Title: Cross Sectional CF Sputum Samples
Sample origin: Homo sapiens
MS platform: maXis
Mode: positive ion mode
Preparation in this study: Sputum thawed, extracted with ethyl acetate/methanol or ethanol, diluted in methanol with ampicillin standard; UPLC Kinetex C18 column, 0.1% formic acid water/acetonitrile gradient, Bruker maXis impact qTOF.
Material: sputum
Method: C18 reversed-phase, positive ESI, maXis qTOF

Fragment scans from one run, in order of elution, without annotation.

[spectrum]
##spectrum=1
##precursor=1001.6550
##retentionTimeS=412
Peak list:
184.063   33.5;
185.066   9.3;
339.281   17.7;
419.245   7.9;
462.306   12.0;
480.305   22.4;
482.312   8.1;
496.333   7.8;
518.318   18.9;
519.321   9.5;
522.355   100.0;
523.361   17.7;
524.267   26.0;
544.338   9.2

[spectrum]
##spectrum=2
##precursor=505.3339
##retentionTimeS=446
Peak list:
89.046   5.8;
97.048   10.3;
107.068   17.0;
111.100   17.2;
120.952   6.5;
135.102   48.1;
136.110   7.1;
153.114   100.0;
154.118   10.0;
171.127   19.1;
172.131   11.6;
181.154   13.1;
341.260   6.7;
461.259   22.5

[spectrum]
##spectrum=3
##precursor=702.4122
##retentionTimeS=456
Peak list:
124.984   4.7;
184.062   100.0;
185.066   6.6;
267.276   4.9;
315.104   6.4;
337.268   9.6;
357.178   4.3;
409.288   9.8;
410.295   4.9;
503.242   8.5;
504.249   4.2;
555.343   3.4;
556.344   4.6;
702.414   17.3

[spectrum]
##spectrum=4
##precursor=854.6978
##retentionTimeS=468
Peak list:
86.077   6.5;
104.089   7.5;
164.119   8.0;
184.063   100.0;
221.132   6.7;
239.225   7.5;
303.744   6.2;
313.277   6.3;
393.292   6.4;
532.365   8.3;
553.338   11.7;
555.347   6.7;
558.378   8.4;
588.422   7.5

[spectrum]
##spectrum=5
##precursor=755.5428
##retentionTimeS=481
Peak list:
104.085   2.1;
184.062   14.4;
186.069   2.3;
275.084   2.0;
339.291   2.7;
348.288   2.5;
377.261   31.6;
378.263   9.8;
381.251   2.5;
383.806   2.0;
398.250   2.4;
401.263   100.0;
402.265   34.3;
403.271   5.2

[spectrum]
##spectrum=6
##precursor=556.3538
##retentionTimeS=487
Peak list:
99.074   11.1;
169.036   15.4;
187.048   19.2;
188.060   16.8;
193.095   11.7;
211.119   76.6;
239.149   31.5;
357.181   88.9;
385.216   26.6;
386.230   14.0;
409.286   100.0;
410.292   36.2;
411.298   11.3;
556.352   72.0

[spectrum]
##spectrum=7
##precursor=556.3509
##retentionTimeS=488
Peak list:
98.965   13.4;
104.090   18.9;
169.034   26.7;
187.043   21.7;
188.060   32.0;
211.119   68.3;
239.145   38.3;
323.191   15.0;
357.183   66.3;
358.187   24.3;
385.210   21.5;
409.288   100.0;
410.291   27.0;
556.350   61.6

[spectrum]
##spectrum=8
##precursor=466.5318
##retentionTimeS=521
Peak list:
84.034   12.7;
130.049   9.9;
132.063   11.3;
147.006   10.4;
159.117   11.3;
165.080   10.2;
167.025   13.3;
179.066   14.9;
188.058   9.9;
189.061   9.9;
280.964   9.9;
299.250   11.7;
339.287   10.1;
466.531   100.0

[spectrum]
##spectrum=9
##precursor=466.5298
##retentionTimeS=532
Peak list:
121.083   8.8;
154.996   10.0;
186.123   9.8;
189.047   9.6;
242.273   9.8;
252.058   8.9;
334.155   9.6;
339.276   10.9;
346.191   13.4;
351.397   9.6;
381.332   10.4;
406.209   12.0;
407.231   12.3;
466.529   100.0

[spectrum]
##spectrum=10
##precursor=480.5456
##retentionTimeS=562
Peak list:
97.085   15.7;
113.058   11.2;
134.985   9.9;
158.050   13.0;
231.171   10.7;
233.012   11.4;
243.280   13.0;
253.123   10.7;
257.111   12.0;
305.993   10.7;
323.971   10.1;
324.261   13.8;
406.133   11.2;
480.548   100.0

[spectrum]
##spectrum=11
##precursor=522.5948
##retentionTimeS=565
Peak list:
184.067   9.4;
193.067   9.4;
193.117   9.9;
202.141   9.2;
213.091   11.3;
231.086   9.9;
245.729   10.2;
269.138   11.7;
271.308   11.0;
294.219   9.5;
324.143   12.2;
379.270   11.3;
520.373   10.1;
522.592   100.0

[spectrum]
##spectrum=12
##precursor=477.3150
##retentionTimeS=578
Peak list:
131.071   44.2;
153.043   40.3;
176.057   40.3;
184.872   38.8;
194.070   48.8;
211.079   38.8;
242.270   41.1;
250.146   39.5;
262.948   44.2;
294.032   48.1;
307.194   45.7;
323.828   42.6;
439.398   43.4;
477.315   100.0

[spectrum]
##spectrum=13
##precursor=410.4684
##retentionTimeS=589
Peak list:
96.987   9.5;
109.081   10.0;
126.037   9.3;
133.169   10.0;
145.086   9.3;
149.086   9.1;
184.880   13.4;
186.209   8.8;
212.996   8.6;
221.102   10.7;
345.777   8.9;
360.756   10.2;
400.898   9.5;
410.467   100.0

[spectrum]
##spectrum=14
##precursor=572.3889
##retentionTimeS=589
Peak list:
202.073   14.7;
202.114   21.4;
221.104   17.8;
248.117   27.8;
266.128   27.6;
267.131   23.2;
287.874   14.3;
392.063   14.3;
400.241   35.4;
460.270   28.5;
461.273   20.9;
512.371   40.5;
513.364   19.2;
572.389   100.0

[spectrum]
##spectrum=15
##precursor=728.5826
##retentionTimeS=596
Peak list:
135.096   10.3;
154.114   11.8;
177.102   11.1;
184.063   100.0;
185.069   10.6;
186.061   10.6;
299.776   10.6;
305.271   11.2;
337.267   38.9;
339.285   42.1;
361.267   12.9;
363.285   19.7;
523.466   13.6;
586.519   9.8

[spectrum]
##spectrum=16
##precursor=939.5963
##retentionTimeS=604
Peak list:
87.024   13.4;
107.033   12.6;
301.227   14.7;
415.174   13.4;
455.703   13.2;
472.238   14.1;
489.321   13.4;
507.978   13.0;
527.294   21.0;
582.227   17.1;
671.692   13.0;
675.344   17.1;
796.529   12.8;
939.600   100.0

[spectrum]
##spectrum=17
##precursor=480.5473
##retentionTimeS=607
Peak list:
85.080   4.3;
184.876   4.5;
216.088   4.1;
228.231   4.5;
228.257   5.0;
229.222   4.6;
240.266   5.6;
242.277   9.1;
254.726   4.6;
270.310   6.9;
272.305   4.6;
315.149   4.3;
326.272   6.9;
480.547   100.0

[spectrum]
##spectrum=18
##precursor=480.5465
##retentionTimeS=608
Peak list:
107.948   4.5;
176.067   5.1;
184.878   7.7;
228.228   4.4;
256.256   6.7;
256.293   8.9;
263.910   3.9;
326.289   7.4;
355.365   4.2;
373.224   4.0;
383.334   5.0;
441.285   3.9;
477.250   4.4;
480.547   100.0

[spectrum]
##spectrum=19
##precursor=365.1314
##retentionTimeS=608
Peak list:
99.028   82.5;
164.116   81.0;
168.025   74.6;
171.026   73.0;
184.873   98.4;
193.065   82.5;
213.079   79.3;
238.135   85.7;
263.129   100.0;
283.154   82.5;
285.924   73.0;
356.336   90.5;
363.191   81.0;
365.135   81.0

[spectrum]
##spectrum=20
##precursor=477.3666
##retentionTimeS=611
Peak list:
102.077   79.2;
216.913   59.4;
218.997   59.4;
228.227   63.4;
228.271   57.4;
242.279   100.0;
256.257   84.2;
270.305   57.4;
270.978   91.1;
284.287   56.4;
299.058   65.3;
333.160   65.3;
341.092   66.4;
421.178   61.4

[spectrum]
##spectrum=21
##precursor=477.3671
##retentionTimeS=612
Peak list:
87.026   66.3;
105.053   100.0;
128.059   85.0;
148.921   76.3;
169.149   75.0;
182.880   75.0;
206.884   73.7;
256.259   83.7;
289.161   72.5;
300.052   71.2;
304.695   65.0;
338.095   76.3;
401.655   65.0;
475.260   73.7

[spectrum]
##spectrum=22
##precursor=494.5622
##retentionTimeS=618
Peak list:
184.967   17.3;
189.108   18.5;
231.092   16.1;
242.276   16.7;
253.031   31.2;
257.054   20.2;
270.962   16.7;
306.666   17.0;
309.094   30.1;
365.160   46.4;
366.175   18.2;
384.172   26.5;
435.280   17.3;
494.561   100.0

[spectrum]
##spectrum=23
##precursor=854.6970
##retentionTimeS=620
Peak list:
117.076   10.7;
146.970   11.3;
184.061   100.0;
185.064   17.7;
233.021   21.4;
235.117   10.5;
257.239   10.7;
258.155   12.0;
290.227   13.2;
355.063   10.5;
360.968   12.4;
387.268   14.8;
790.535   16.5;
854.699   13.2

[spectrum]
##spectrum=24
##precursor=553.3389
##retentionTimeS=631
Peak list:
151.991   10.5;
223.060   13.0;
254.278   10.9;
285.293   22.6;
363.172   11.2;
378.867   10.5;
389.163   10.7;
436.901   11.8;
441.217   19.1;
496.745   10.9;
497.278   100.0;
498.282   23.7;
550.626   54.2;
551.619   17.4

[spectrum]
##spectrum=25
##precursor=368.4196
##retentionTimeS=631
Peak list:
106.056   10.8;
123.027   15.8;
144.122   9.5;
158.946   9.3;
162.038   12.5;
168.998   15.6;
203.083   10.6;
226.081   9.3;
230.129   12.5;
256.254   10.4;
261.143   14.3;
285.168   13.2;
324.316   17.3;
368.420   100.0

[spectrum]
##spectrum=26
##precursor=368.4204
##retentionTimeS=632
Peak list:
93.057   10.4;
123.062   11.5;
134.990   9.0;
162.039   9.9;
187.918   11.3;
195.087   8.5;
200.187   9.9;
233.009   8.0;
272.118   10.4;
283.128   8.3;
297.142   8.7;
324.319   9.4;
366.366   8.7;
368.421   100.0

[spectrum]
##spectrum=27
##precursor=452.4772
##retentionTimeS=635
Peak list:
103.990   7.4;
111.100   7.2;
133.073   8.8;
133.085   11.1;
134.003   7.6;
153.015   8.9;
222.076   7.4;
228.229   7.4;
233.145   7.0;
298.349   6.9;
390.171   7.8;
408.861   10.2;
437.034   7.0;
452.479   100.0

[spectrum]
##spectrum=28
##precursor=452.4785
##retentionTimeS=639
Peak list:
146.902   4.4;
189.012   4.3;
200.191   5.1;
216.910   4.3;
226.219   4.0;
228.220   15.3;
229.264   4.2;
256.256   11.9;
257.258   9.2;
284.285   5.9;
313.322   4.7;
420.244   4.0;
450.300   3.9;
452.478   100.0

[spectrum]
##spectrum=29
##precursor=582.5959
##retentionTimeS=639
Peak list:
51.941   17.4;
134.989   31.2;
249.069   15.5;
263.946   15.5;
278.239   15.0;
281.287   21.4;
282.271   100.0;
283.270   29.6;
297.900   15.7;
299.296   56.1;
421.030   14.8;
492.561   15.7;
537.520   18.8;
538.532   18.1

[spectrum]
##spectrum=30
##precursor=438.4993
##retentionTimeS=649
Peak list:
83.069   13.5;
103.994   12.0;
119.070   9.4;
134.990   22.7;
151.993   11.4;
152.948   12.5;
210.219   12.5;
242.279   9.4;
252.055   10.4;
274.017   9.9;
337.174   11.4;
373.235   10.2;
379.173   10.1;
438.500   100.0

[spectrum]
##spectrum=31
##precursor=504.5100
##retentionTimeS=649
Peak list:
132.974   12.0;
140.890   10.3;
147.003   9.9;
162.995   11.1;
184.875   11.4;
213.960   11.3;
219.091   11.4;
226.052   10.3;
301.061   11.4;
341.113   11.6;
368.885   10.3;
393.209   12.0;
467.422   11.3;
504.513   100.0

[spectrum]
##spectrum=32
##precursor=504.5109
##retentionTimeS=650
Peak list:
80.928   9.1;
87.024   11.3;
184.980   10.8;
186.878   9.4;
190.005   9.8;
200.908   9.4;
260.851   9.1;
311.015   10.1;
391.186   9.1;
418.294   8.9;
447.280   9.4;
492.192   8.6;
492.920   9.6;
504.512   100.0

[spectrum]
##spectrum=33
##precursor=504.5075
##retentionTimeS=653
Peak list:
134.991   10.1;
162.042   8.2;
168.978   8.2;
201.020   8.2;
207.089   10.6;
213.000   9.2;
226.949   8.2;
298.981   9.8;
414.104   10.1;
431.880   10.4;
484.464   8.3;
501.408   10.0;
502.347   8.8;
504.511   100.0

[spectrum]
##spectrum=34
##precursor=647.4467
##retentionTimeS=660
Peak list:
117.073   14.4;
151.129   14.9;
153.113   13.8;
184.873   21.4;
213.068   18.8;
216.959   14.0;
233.017   17.5;
264.257   16.4;
281.250   14.7;
290.968   14.0;
345.902   14.0;
535.330   26.9;
536.328   14.2;
647.445   100.0

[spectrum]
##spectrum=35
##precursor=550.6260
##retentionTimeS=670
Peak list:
110.053   16.6;
144.013   18.5;
152.055   14.2;
156.970   15.1;
216.907   13.9;
218.080   16.8;
233.012   14.2;
242.837   23.1;
298.343   22.8;
365.138   14.4;
369.256   15.1;
417.270   14.9;
494.563   19.5;
550.624   100.0

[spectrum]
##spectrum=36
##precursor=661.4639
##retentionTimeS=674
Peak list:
107.064   8.1;
134.990   8.5;
193.040   9.5;
225.067   29.6;
377.055   8.2;
400.810   8.2;
489.319   8.3;
549.339   13.8;
550.350   8.2;
603.446   8.6;
644.481   8.2;
659.375   8.2;
659.512   12.4;
661.464   100.0

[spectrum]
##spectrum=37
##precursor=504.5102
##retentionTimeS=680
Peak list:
162.987   15.3;
176.057   14.0;
198.094   12.3;
206.881   12.9;
230.078   11.0;
236.127   11.9;
242.843   12.7;
286.964   10.8;
287.308   11.2;
299.181   11.2;
302.101   14.6;
321.917   14.4;
389.964   13.1;
504.511   100.0

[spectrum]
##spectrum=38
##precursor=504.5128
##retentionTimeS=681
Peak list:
103.986   10.4;
105.000   10.6;
106.934   9.1;
135.105   9.3;
162.987   9.4;
163.991   9.1;
184.872   10.1;
186.028   9.6;
212.028   9.7;
217.077   9.3;
264.175   9.9;
317.124   9.3;
365.218   12.0;
504.514   100.0

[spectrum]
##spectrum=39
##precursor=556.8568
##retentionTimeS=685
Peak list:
117.039   52.2;
127.133   59.1;
132.976   57.4;
139.016   56.5;
176.062   57.4;
183.146   53.9;
226.007   49.6;
226.940   100.0;
266.280   61.7;
355.186   53.0;
373.205   49.6;
495.562   53.0;
536.597   80.9;
555.292   50.4

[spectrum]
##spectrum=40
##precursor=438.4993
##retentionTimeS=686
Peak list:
87.026   8.1;
89.059   7.5;
96.079   7.7;
103.993   7.2;
143.055   7.3;
151.861   8.1;
158.954   11.0;
176.053   15.6;
186.088   7.7;
213.001   13.5;
234.042   7.5;
271.305   7.7;
272.062   7.6;
438.499   100.0

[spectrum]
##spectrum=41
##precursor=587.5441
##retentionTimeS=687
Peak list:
83.063   8.7;
132.967   12.0;
134.989   8.8;
147.005   8.8;
167.032   9.0;
184.872   10.6;
206.886   9.8;
249.995   9.0;
251.124   14.0;
303.055   9.6;
318.895   9.3;
324.887   12.5;
584.495   10.0;
587.548   100.0

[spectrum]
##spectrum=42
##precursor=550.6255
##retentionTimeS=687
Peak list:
91.063   16.2;
176.053   17.7;
210.040   17.0;
266.280   19.2;
268.292   21.2;
270.261   15.3;
282.275   15.1;
284.285   14.2;
296.251   13.5;
332.662   14.0;
469.060   14.0;
494.557   14.2;
532.551   18.8;
550.622   100.0

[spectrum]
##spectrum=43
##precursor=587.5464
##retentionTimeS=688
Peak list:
100.052   13.7;
106.046   14.7;
119.991   13.7;
134.000   12.9;
158.951   17.9;
162.893   12.9;
174.165   12.9;
176.051   24.0;
210.012   12.5;
216.908   12.9;
226.940   16.1;
361.954   14.3;
411.297   12.9;
587.546   100.0

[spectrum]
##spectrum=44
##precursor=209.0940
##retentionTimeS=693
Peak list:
82.007   16.9;
108.053   23.1;
109.021   19.2;
123.062   18.9;
124.070   29.0;
136.073   16.3;
142.056   18.2;
148.073   14.3;
149.057   21.5;
150.050   100.0;
166.075   21.5;
173.083   21.2;
184.111   20.8;
207.081   17.3

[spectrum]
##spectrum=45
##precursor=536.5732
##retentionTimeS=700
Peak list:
101.042   6.3;
134.053   5.4;
158.951   8.6;
163.989   5.3;
279.071   5.3;
281.288   8.3;
282.272   31.4;
283.270   15.1;
284.283   22.5;
299.299   8.1;
533.546   18.4;
534.550   7.0;
534.588   6.7;
536.571   100.0

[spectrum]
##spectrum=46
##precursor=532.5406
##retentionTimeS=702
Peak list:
87.960   51.9;
134.986   90.8;
146.998   46.6;
149.006   48.1;
155.033   53.4;
171.072   49.6;
194.077   42.7;
284.288   95.4;
284.326   42.7;
319.140   51.9;
389.657   42.7;
465.219   47.3;
529.359   42.7;
532.543   100.0

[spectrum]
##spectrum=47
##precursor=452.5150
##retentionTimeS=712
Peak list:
72.027   12.1;
83.031   15.6;
90.959   11.5;
103.041   14.8;
134.990   15.0;
176.062   12.1;
187.144   13.9;
223.085   11.1;
236.127   11.9;
244.155   11.3;
374.170   12.7;
391.210   12.7;
417.165   11.5;
452.513   100.0

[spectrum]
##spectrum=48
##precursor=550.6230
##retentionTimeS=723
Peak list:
87.035   18.9;
90.960   16.1;
158.952   14.0;
195.012   13.1;
202.976   13.5;
205.981   13.8;
216.914   29.0;
238.009   16.8;
270.306   15.1;
305.132   18.7;
309.191   15.5;
494.568   13.3;
548.573   15.1;
550.628   100.0

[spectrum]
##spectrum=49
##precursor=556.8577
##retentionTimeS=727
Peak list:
69.943   36.9;
200.946   39.0;
208.886   34.8;
210.035   31.5;
216.915   79.2;
217.951   33.2;
223.944   36.9;
226.946   100.0;
230.977   31.0;
260.954   33.2;
268.327   34.8;
352.891   49.2;
460.332   31.5;
554.413   54.5

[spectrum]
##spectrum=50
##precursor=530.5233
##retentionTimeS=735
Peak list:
90.957   20.1;
190.007   21.6;
201.941   20.8;
218.905   30.4;
224.015   21.9;
226.943   97.2;
255.240   21.9;
260.934   26.1;
287.992   20.8;
338.958   23.7;
379.727   20.5;
380.382   22.3;
396.286   24.7;
530.527   100.0

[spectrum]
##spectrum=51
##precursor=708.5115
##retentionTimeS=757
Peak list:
184.060   25.2;
437.185   16.1;
495.262   57.3;
496.263   25.9;
498.286   22.0;
551.330   100.0;
552.333   27.1;
607.388   70.0;
608.396   33.2;
609.389   17.3;
643.521   16.6;
643.562   29.3;
663.451   67.5;
664.455   41.4

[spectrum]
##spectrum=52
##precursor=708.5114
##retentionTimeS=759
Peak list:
226.942   10.4;
312.029   9.4;
439.200   18.3;
495.263   55.2;
496.265   13.9;
551.326   68.8;
552.331   26.5;
553.333   11.2;
607.392   100.0;
608.395   41.7;
663.453   76.4;
664.458   42.2;
665.456   18.6;
688.439   8.7

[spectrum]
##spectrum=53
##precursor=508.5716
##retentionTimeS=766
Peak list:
90.961   10.0;
102.077   9.2;
144.125   10.7;
158.947   10.3;
176.059   11.4;
233.009   10.6;
254.279   19.0;
256.255   16.7;
283.181   9.7;
311.151   9.8;
326.384   9.8;
352.348   9.8;
505.508   20.1;
508.571   100.0

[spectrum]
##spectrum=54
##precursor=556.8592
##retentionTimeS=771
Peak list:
123.102   51.4;
144.056   45.1;
146.113   46.5;
211.036   43.8;
216.911   60.4;
218.912   45.1;
226.943   100.0;
282.316   68.8;
297.708   45.8;
332.870   43.1;
369.787   44.4;
440.079   43.1;
493.561   50.7;
522.608   50.7

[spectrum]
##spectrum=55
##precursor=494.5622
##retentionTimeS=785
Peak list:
74.947   2.5;
80.932   2.4;
90.958   2.5;
103.988   3.4;
105.020   2.6;
176.050   2.3;
184.880   2.3;
226.243   3.2;
226.937   2.3;
242.272   3.3;
254.273   4.0;
303.179   2.6;
451.498   2.1;
494.563   100.0

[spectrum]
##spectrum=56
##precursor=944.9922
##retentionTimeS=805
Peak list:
205.077   45.5;
237.908   45.5;
247.230   43.0;
288.184   53.7;
304.940   55.4;
480.260   40.5;
498.168   43.8;
569.219   43.0;
642.720   55.4;
656.644   46.3;
758.671   48.8;
814.459   44.6;
904.683   43.0;
944.999   100.0
